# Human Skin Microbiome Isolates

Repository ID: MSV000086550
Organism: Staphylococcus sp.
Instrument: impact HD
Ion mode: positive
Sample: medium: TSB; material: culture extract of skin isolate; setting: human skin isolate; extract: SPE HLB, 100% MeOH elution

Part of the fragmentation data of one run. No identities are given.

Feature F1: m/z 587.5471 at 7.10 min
BEGIN PEAKS
82.9086;2
211.1243;2
437.1960;3
475.9898;4
548.6161;3
558.0154;20
585.4276;4
586.0383;5
587.5476;100
END PEAKS

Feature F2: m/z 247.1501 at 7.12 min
BEGIN PEAKS
83.0254;6
98.0262;5
107.0286;5
120.0507;8
124.0576;100
125.0605;7
148.0606;22
154.0494;5
165.0884;11
189.0897;7
END PEAKS

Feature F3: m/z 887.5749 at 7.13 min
BEGIN PEAKS
299.2491;2
301.2531;1
383.2200;1
524.4780;1
627.3484;1
631.3321;1
645.3458;8
646.3479;2
647.3600;1
887.5765;100
END PEAKS

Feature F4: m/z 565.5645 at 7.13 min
BEGIN PEAKS
281.2784;17
282.2646;100
283.2686;22
284.2759;7
299.2939;18
300.2921;6
309.3141;13
310.2979;93
311.3011;23
327.3262;19
END PEAKS

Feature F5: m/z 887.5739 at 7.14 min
BEGIN PEAKS
190.8804;1
194.9781;1
198.9554;1
299.2445;1
383.2215;2
631.3391;1
645.3474;8
646.3484;4
887.5758;100
END PEAKS

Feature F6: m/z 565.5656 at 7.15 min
BEGIN PEAKS
281.2815;16
282.2661;85
283.2671;18
284.2825;7
299.2916;15
309.3153;18
310.2983;100
311.2993;35
327.3257;28
565.5604;7
END PEAKS

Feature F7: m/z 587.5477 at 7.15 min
BEGIN PEAKS
255.2097;2
437.1919;2
548.6077;2
558.0110;9
559.0157;2
584.5821;2
585.4349;2
587.5468;100
END PEAKS

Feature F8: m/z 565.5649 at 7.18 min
BEGIN PEAKS
281.2819;15
282.2654;88
283.2691;26
299.2926;20
309.3144;13
310.2989;100
311.2997;22
312.3065;7
327.3264;20
328.3310;7
END PEAKS

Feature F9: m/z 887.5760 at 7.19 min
BEGIN PEAKS
284.8021;1
299.2485;2
383.2183;2
631.3372;1
645.3463;5
646.3480;2
887.5749;100
END PEAKS

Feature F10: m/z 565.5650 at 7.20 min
BEGIN PEAKS
281.2821;19
282.2652;100
283.2679;29
299.2918;14
300.2987;7
309.3150;17
310.2988;99
311.3006;26
327.3261;20
328.3328;6
END PEAKS

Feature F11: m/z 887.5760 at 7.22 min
BEGIN PEAKS
383.2204;2
628.3574;2
631.3381;3
645.3436;8
887.5739;100
END PEAKS

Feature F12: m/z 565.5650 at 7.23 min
BEGIN PEAKS
281.2814;17
282.2655;99
283.2680;23
299.2922;16
309.3155;17
310.2989;100
311.3003;25
327.3267;19
328.3281;5
565.5641;5
END PEAKS

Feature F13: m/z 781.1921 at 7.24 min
BEGIN PEAKS
223.0449;7
299.0515;10
301.0454;6
355.0591;19
356.0612;13
357.0591;16
358.0595;6
359.0166;8
361.0145;7
781.1895;100
END PEAKS

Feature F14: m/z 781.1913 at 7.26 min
BEGIN PEAKS
223.0445;11
284.9962;9
299.0505;11
355.0598;18
356.0605;16
357.0580;21
359.0222;8
361.0168;7
371.0936;7
781.1908;100
END PEAKS

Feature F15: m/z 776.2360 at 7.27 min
BEGIN PEAKS
223.0441;36
281.0374;23
284.9965;23
299.0494;45
355.0602;100
356.0613;32
357.0585;25
359.0206;39
371.0914;29
429.0823;21
END PEAKS

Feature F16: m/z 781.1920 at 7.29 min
BEGIN PEAKS
223.0461;7
299.0478;9
300.0519;12
301.0488;9
355.0605;19
356.0604;16
357.0577;20
359.0196;9
371.0923;8
781.1914;100
END PEAKS

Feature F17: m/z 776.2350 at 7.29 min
BEGIN PEAKS
223.0451;28
281.0375;16
284.9966;25
299.0491;34
355.0598;100
356.0614;33
357.0576;17
359.0180;31
371.0911;22
429.0831;19
END PEAKS

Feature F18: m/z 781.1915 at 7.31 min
BEGIN PEAKS
149.0195;8
284.9952;9
299.0490;17
300.0511;9
355.0576;15
356.0623;18
357.0568;12
360.0182;10
373.0884;8
781.1924;100
END PEAKS

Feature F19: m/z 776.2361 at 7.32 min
BEGIN PEAKS
194.9820;36
223.0467;44
225.0245;23
284.9987;27
299.0495;57
355.0592;100
356.0616;35
357.0577;26
359.0207;41
429.0813;26
END PEAKS

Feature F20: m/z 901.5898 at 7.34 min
BEGIN PEAKS
190.8790;1
194.9811;1
631.3271;1
632.3345;1
645.3482;3
646.3499;1
659.3554;1
660.3606;1
901.5914;100
END PEAKS

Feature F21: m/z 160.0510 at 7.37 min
BEGIN PEAKS
105.0384;5
115.0234;22
117.0257;24
130.0358;100
131.0424;10
132.0515;26
140.0214;4
143.0457;30
160.0508;56
END PEAKS

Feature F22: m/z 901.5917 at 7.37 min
BEGIN PEAKS
355.0587;1
387.2640;1
645.3492;4
659.3735;1
901.5924;100
END PEAKS

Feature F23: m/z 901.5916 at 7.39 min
BEGIN PEAKS
194.9807;1
198.9593;1
226.9359;1
355.0608;1
538.4904;1
645.3528;3
646.3370;1
659.3635;2
660.3531;2
901.5912;100
END PEAKS

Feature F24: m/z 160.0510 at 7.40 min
BEGIN PEAKS
105.0379;4
115.0225;19
117.0263;20
120.0260;5
130.0362;100
131.0414;17
132.0517;32
142.0377;8
143.0466;31
160.0514;42
END PEAKS

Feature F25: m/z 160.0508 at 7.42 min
BEGIN PEAKS
115.0224;23
117.0266;14
118.0322;4
129.0269;5
130.0363;100
131.0431;9
132.0516;26
143.0464;27
160.0507;40
END PEAKS

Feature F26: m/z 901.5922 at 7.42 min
BEGIN PEAKS
194.9829;2
645.3374;4
901.5939;100
END PEAKS

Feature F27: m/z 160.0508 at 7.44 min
BEGIN PEAKS
115.0247;16
117.0273;19
118.0310;6
130.0365;100
131.0400;11
132.0520;16
142.0384;4
143.0460;31
144.0522;5
160.0507;23
END PEAKS

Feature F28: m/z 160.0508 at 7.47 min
BEGIN PEAKS
115.0228;20
117.0265;18
130.0361;100
131.0404;7
132.0525;12
142.0365;6
143.0464;29
160.0504;39
END PEAKS

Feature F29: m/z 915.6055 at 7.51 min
BEGIN PEAKS
299.2447;1
552.5096;1
645.3471;3
646.3491;1
673.3829;2
915.6073;100
END PEAKS

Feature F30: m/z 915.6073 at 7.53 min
BEGIN PEAKS
194.9778;1
299.2469;1
300.2485;1
552.5009;1
645.3433;5
646.3604;2
647.3469;1
673.3728;2
674.3783;1
915.6074;100
END PEAKS

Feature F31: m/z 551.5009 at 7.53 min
BEGIN PEAKS
95.0519;33
109.0696;36
229.1365;80
245.0967;46
299.0500;28
326.1977;100
327.1968;27
551.5032;90
END PEAKS

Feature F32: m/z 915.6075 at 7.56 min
BEGIN PEAKS
194.9822;1
299.2435;1
552.5056;2
645.3474;9
646.3571;1
673.3804;3
674.3684;1
675.3703;1
915.6071;100
END PEAKS

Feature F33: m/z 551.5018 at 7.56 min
BEGIN PEAKS
95.0521;39
215.1174;22
229.1393;72
283.2518;31
298.3349;28
299.0476;22
326.1948;56
548.6037;26
551.5073;100
END PEAKS

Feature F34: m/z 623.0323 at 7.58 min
BEGIN PEAKS
331.9439;15
393.9628;25
413.9700;19
415.9667;14
455.9818;24
475.9899;27
477.9854;46
540.0040;100
558.0144;36
623.0322;78
END PEAKS

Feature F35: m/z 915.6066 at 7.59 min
BEGIN PEAKS
631.3323;2
645.3557;2
646.3466;2
673.3706;2
915.6055;100
END PEAKS

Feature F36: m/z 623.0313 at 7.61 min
BEGIN PEAKS
331.9413;14
393.9629;24
413.9703;17
415.9659;16
455.9823;20
475.9889;24
477.9850;38
540.0037;100
558.0153;33
623.0316;85
END PEAKS

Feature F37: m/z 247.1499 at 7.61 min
BEGIN PEAKS
107.0280;8
120.0504;13
124.0576;100
125.0600;7
148.0602;25
165.0875;7
END PEAKS

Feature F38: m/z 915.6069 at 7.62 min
BEGIN PEAKS
194.9822;1
327.2755;2
631.3321;2
645.3471;5
646.3484;2
673.3752;3
744.5106;1
856.2231;2
857.1978;2
915.6069;100
END PEAKS

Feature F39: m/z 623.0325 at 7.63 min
BEGIN PEAKS
331.9436;13
393.9636;26
413.9702;19
415.9656;18
455.9824;23
475.9898;24
477.9857;41
540.0042;100
558.0148;35
623.0319;81
END PEAKS

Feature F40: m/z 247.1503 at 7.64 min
BEGIN PEAKS
107.0284;6
120.0517;4
124.0571;100
125.0612;7
148.0606;20
154.0488;6
165.0891;11
END PEAKS

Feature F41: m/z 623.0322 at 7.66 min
BEGIN PEAKS
331.9439;14
393.9632;24
413.9698;14
415.9651;14
455.9832;20
475.9893;25
477.9848;39
540.0041;100
558.0154;29
623.0319;81
END PEAKS

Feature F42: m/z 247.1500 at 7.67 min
BEGIN PEAKS
83.0247;6
107.0280;7
120.0495;7
124.0572;100
125.0595;8
148.0605;29
165.0891;14
END PEAKS

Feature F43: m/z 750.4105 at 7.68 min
BEGIN PEAKS
709.3840;100
710.3861;52
711.3860;54
712.3865;22
END PEAKS

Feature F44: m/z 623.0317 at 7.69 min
BEGIN PEAKS
331.9426;14
393.9631;29
413.9710;17
415.9664;14
455.9817;23
475.9893;26
477.9851;43
540.0036;100
558.0143;34
623.0316;72
END PEAKS

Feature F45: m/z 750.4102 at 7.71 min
BEGIN PEAKS
709.3823;100
710.3862;52
711.3840;48
712.3826;20
713.3859;5
END PEAKS

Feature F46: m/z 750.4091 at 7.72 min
BEGIN PEAKS
709.3835;100
710.3861;51
711.3822;57
712.3845;22
END PEAKS

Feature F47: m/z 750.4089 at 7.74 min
BEGIN PEAKS
709.3825;100
710.3852;51
711.3820;51
712.3867;20
END PEAKS

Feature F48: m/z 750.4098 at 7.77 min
BEGIN PEAKS
709.3824;100
710.3853;45
711.3810;51
712.3833;24
END PEAKS

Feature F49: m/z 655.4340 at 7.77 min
BEGIN PEAKS
244.1129;11
245.1050;5
255.1207;8
283.2516;6
445.2639;20
446.2684;11
460.2900;86
461.2924;21
462.2959;7
655.4327;100
END PEAKS

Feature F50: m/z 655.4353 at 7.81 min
BEGIN PEAKS
169.1119;7
244.1125;20
283.2477;14
297.2691;6
440.2395;8
445.2646;38
446.2706;10
460.2889;86
461.2910;31
655.4342;100
END PEAKS

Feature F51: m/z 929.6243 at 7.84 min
BEGIN PEAKS
645.3460;5
646.3580;4
929.6219;100
END PEAKS

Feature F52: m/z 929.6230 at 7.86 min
BEGIN PEAKS
302.8188;2
645.3405;5
687.4032;2
929.6232;100
END PEAKS

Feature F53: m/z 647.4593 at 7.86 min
BEGIN PEAKS
147.0911;8
244.1100;7
291.1061;12
347.1682;16
348.1676;5
441.2846;17
442.2933;6
591.4034;6
608.4222;11
647.4580;100
END PEAKS

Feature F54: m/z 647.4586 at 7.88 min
BEGIN PEAKS
291.0996;6
347.1700;24
348.1704;7
385.2215;5
403.2319;8
441.2860;19
442.2902;7
608.4195;14
609.4305;6
647.4589;100
END PEAKS

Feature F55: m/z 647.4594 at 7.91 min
BEGIN PEAKS
147.0912;10
291.1016;4
347.1689;16
348.1721;5
403.2322;6
441.2875;16
591.3903;6
608.4184;14
609.4213;4
647.4612;100
END PEAKS

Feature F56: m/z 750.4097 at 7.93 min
BEGIN PEAKS
709.3828;100
710.3859;50
711.3820;53
712.3846;24
END PEAKS

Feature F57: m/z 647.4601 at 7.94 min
BEGIN PEAKS
147.0903;10
189.1381;5
291.1020;7
347.1683;14
348.1654;7
385.2217;4
441.2936;14
442.2972;5
608.4176;4
647.4612;100
END PEAKS

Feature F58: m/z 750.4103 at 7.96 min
BEGIN PEAKS
709.3828;100
710.3851;54
711.3820;57
712.3834;21
END PEAKS

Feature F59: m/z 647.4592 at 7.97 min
BEGIN PEAKS
147.0889;5
291.1017;8
347.1688;13
403.2339;5
441.2851;15
442.2936;5
591.3945;8
608.4213;7
609.4228;3
647.4599;100
END PEAKS

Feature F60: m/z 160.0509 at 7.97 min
BEGIN PEAKS
115.0224;20
117.0277;17
130.0358;100
131.0395;15
132.0535;23
133.0560;5
142.0371;14
143.0470;22
160.0495;23
END PEAKS
